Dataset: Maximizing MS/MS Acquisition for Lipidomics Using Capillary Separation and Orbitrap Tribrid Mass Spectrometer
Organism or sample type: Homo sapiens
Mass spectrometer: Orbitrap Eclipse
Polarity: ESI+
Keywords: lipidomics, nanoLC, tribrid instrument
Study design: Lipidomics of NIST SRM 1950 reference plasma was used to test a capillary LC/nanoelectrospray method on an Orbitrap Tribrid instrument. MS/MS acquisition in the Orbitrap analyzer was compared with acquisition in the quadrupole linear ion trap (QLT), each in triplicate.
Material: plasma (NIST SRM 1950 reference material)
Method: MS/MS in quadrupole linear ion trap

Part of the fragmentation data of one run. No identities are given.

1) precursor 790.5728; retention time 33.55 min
86.0691|5 184.0430|100 185.0830|26 186.0220|11 607.4921|3 731.6071|7

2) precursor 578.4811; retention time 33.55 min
69.0170|22 71.0200|37 81.0981|35 83.1001|36 84.9840|22 95.0560|47
96.9790|27 109.1180|26 135.1811|29 149.0741|19 238.9001|18 265.1810|21
267.1071|29 282.9970|44 307.1890|100 531.3890|95 560.6000|20 561.4760|44

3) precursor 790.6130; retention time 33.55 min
86.0221|3 184.0750|67 185.0941|19 185.9510|12 314.3460|100 314.9370|4
608.5161|6 731.6850|2 732.4750|9 774.3060|27

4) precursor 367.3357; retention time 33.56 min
56.9660|12 59.0171|14 69.0870|6 71.0380|5 81.0710|7 82.9660|9
95.1330|9 97.1210|8 109.1270|5 111.1480|9 123.0791|8 133.1170|5
145.0240|8 147.1550|6 159.0690|11 172.9840|6 197.0500|100 349.3980|8

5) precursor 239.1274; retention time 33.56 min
44.9800|40 57.0091|66 71.0230|14 73.0300|44 81.0560|24 89.0560|36
91.0331|90 95.0930|33 97.0610|18 105.0930|43 109.0640|17 119.0411|15
123.0380|31 133.0831|20 148.9671|14 163.0820|18 183.0140|14 221.0700|100

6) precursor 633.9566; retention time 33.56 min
264.2210|61 265.2240|54 356.7560|28 383.8580|66 384.7680|38 397.8270|35
399.0020|31 425.3970|24 426.7941|27 439.9290|23 440.8661|41 467.8960|78
482.9250|43 483.8860|23 509.9560|87 524.8340|59 552.0101|100 615.5910|24

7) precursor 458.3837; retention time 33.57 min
68.9831|10 70.9570|14 102.0660|20 109.0420|18 119.0711|7 127.0640|100
152.9790|18 181.1390|55 199.0120|13 203.0720|31 216.9210|10 257.3120|9
315.3440|11 356.9621|10 377.1281|9 398.1681|7 402.3220|7 422.9830|10

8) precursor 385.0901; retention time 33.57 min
73.0331|13 91.0470|13 98.9620|19 123.1060|4 149.0060|21 160.0370|4
167.0800|19 184.0990|4 202.1230|5 221.1220|41 224.9940|100 226.9640|16
239.0511|45 295.1320|13 298.9480|23 312.9590|5 334.7050|3 356.7300|99

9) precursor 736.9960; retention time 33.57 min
74.1000|42 123.1291|26 184.1441|27 384.9531|37 426.8650|26 441.9030|28
468.7280|32 510.7170|39 525.8570|48 552.7330|50 553.1021|76 553.8310|40
584.7680|27 619.5250|39 620.0580|53 627.3500|31 658.8750|100 659.2361|37

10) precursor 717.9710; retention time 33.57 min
184.0081|36 358.8510|35 384.8600|24 386.7000|91 400.7151|30 401.6780|28
427.7820|29 428.8190|99 470.8550|87 485.7320|41 512.9110|100 516.8431|34
523.8880|71 538.6420|21 544.8701|47 565.8160|31 580.9590|60 607.9171|72

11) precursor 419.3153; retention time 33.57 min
56.9711|28 58.0520|10 72.0480|36 80.9730|11 86.1201|22 95.1250|12
109.0620|15 133.0630|10 148.9641|71 150.0150|36 150.8951|11 171.0941|100
172.0350|72 209.1241|10 337.0601|12 378.8390|10 391.9780|9 403.0511|23

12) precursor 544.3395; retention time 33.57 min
81.1030|10 86.0430|10 104.0680|86 144.0520|7 184.0381|100 279.0260|9
285.3290|7 299.1861|8 307.1330|27 308.0210|37 355.2401|27 369.1770|6
383.1090|8 432.2211|9 442.3410|14 485.3800|13 526.0770|7 526.4401|11

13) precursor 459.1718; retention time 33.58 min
73.0120|30 90.9050|14 119.0640|12 149.0110|42 149.9820|21 158.9900|100
166.9470|22 168.0231|16 221.1361|22 222.1560|16 225.0840|43 226.0270|44
239.0821|52 240.1580|37 299.1880|40 299.9570|25 300.3120|17 383.3350|97

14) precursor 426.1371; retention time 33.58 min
57.0170|7 80.9970|5 85.0220|7 101.0040|12 123.0610|6 171.2060|4
210.1971|5 228.2380|4 228.9670|100 271.0230|67 348.9060|22 349.2491|17
356.1190|31 366.2471|7 370.1850|4 383.7260|24 407.9730|4 409.2291|8

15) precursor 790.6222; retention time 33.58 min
184.0730|100 185.0400|26 186.0450|11 607.5840|4 731.4611|5 790.6281|11

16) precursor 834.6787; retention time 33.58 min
125.0390|2 146.9630|4 184.0701|100 651.6321|16 775.5671|7

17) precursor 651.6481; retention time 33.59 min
266.2930|5 267.2480|4 284.2801|17 285.3300|12 302.3740|2 303.3400|3
467.9371|4 509.9730|6 524.9700|3 552.0080|4 615.7360|6 633.2891|3
633.7290|100

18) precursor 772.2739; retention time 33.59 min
146.9070|34 184.0840|49 185.0430|8 225.1880|7 314.3531|50 315.3051|100
383.7360|13 425.7650|12 467.7480|15 510.0020|21 513.8541|10 541.8370|13
570.6420|23 577.9631|11 592.5811|56 604.9670|11 715.0460|13 716.6041|37

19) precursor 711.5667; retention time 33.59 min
81.0000|4 95.0300|3 134.9610|4 146.8610|3 225.1990|3 325.2411|3
342.9300|3 343.3300|4 507.1080|4 528.3311|3 528.6460|3 543.3331|6
570.6010|100 571.3940|4 599.1390|3 599.5590|39 655.5181|38 702.3420|3

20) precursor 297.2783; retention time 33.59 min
54.9441|63 56.9590|39 69.0760|32 71.0810|24 73.1020|32 81.0981|42
83.0151|17 91.0650|31 95.0530|16 97.1021|26 121.1101|17 224.9700|51
226.1190|20 227.0020|100 228.9910|17 281.0110|29 283.0220|22 297.2780|53

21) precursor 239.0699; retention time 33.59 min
44.9000|26 56.9721|45 68.9671|14 71.0770|12 72.9901|32 89.0470|36
91.0591|65 95.0480|21 97.0701|12 104.9950|36 107.0541|12 109.0550|16
119.0840|21 133.1210|14 137.1330|14 163.0660|13 164.9910|15 221.0880|100

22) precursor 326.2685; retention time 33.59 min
56.9641|40 59.0870|83 68.9670|12 71.0340|30 88.0470|49 89.1010|12
117.0341|12 121.0620|17 123.1291|7 146.9280|8 174.9791|8 178.9200|8
183.0760|25 242.0130|100 266.2650|9 298.2810|7 308.3680|10 308.9680|7

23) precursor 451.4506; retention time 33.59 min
56.9641|66 69.0710|53 71.0520|90 81.0900|43 83.0351|47 85.0980|63
95.0011|70 97.1110|100 109.1471|72 111.0971|61 123.0840|54 139.1691|33
140.9791|66 149.0101|55 151.1150|31 381.6870|43 409.7570|44 433.1871|51

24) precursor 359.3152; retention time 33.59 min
56.9641|7 71.0670|2 81.0300|4 85.1040|2 95.0330|5 99.0061|100
100.0550|43 111.0931|2 177.0220|2 226.0021|6 269.1720|2 270.0700|20
341.2910|6

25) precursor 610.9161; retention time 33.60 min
90.9500|13 149.0070|14 221.0241|12 239.1150|16 284.9501|11 299.0430|16
300.2090|11 355.0750|63 356.1060|100 356.7110|10 384.9080|13 426.8451|16
468.8421|15 483.7681|10 489.8941|9 511.0961|16 514.7571|11 542.7530|11

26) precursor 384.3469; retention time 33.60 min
56.9040|15 58.9750|19 84.9440|8 95.0660|9 97.0630|13 102.1420|16
111.0280|9 117.1591|6 121.1171|6 202.1901|9 247.2890|7 317.8181|6
321.2621|8 326.9430|10 328.0131|30 334.6650|7 338.2930|13 356.7240|100

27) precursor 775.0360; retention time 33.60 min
184.1240|27 239.1740|8 314.3651|65 315.2631|100 383.6980|10 424.8551|9
425.8560|21 440.8110|13 467.9270|20 482.9580|8 509.8940|32 513.7540|18
514.8950|7 541.8730|17 551.9000|9 577.9480|16 605.0421|14 714.9830|24

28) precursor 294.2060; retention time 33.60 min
56.9640|25 101.0610|8 102.0201|4 123.0391|9 123.9670|13 157.0400|6
161.0810|46 165.0290|17 171.0471|10 175.1490|15 179.0510|6 203.0680|40
210.2670|3 221.0621|100 234.1491|5 238.0390|8 252.0810|4 277.2010|4

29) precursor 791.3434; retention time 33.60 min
86.0291|6 184.0750|100 184.8790|3 314.3820|9 315.3841|20 609.5530|2
733.4270|3 733.7510|2 775.2451|12

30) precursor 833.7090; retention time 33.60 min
86.0150|14 125.0541|2 146.9950|17 184.0211|88 185.0650|20 186.0340|8
628.5381|6 649.5370|6 650.0811|2 650.5681|100 774.6160|45
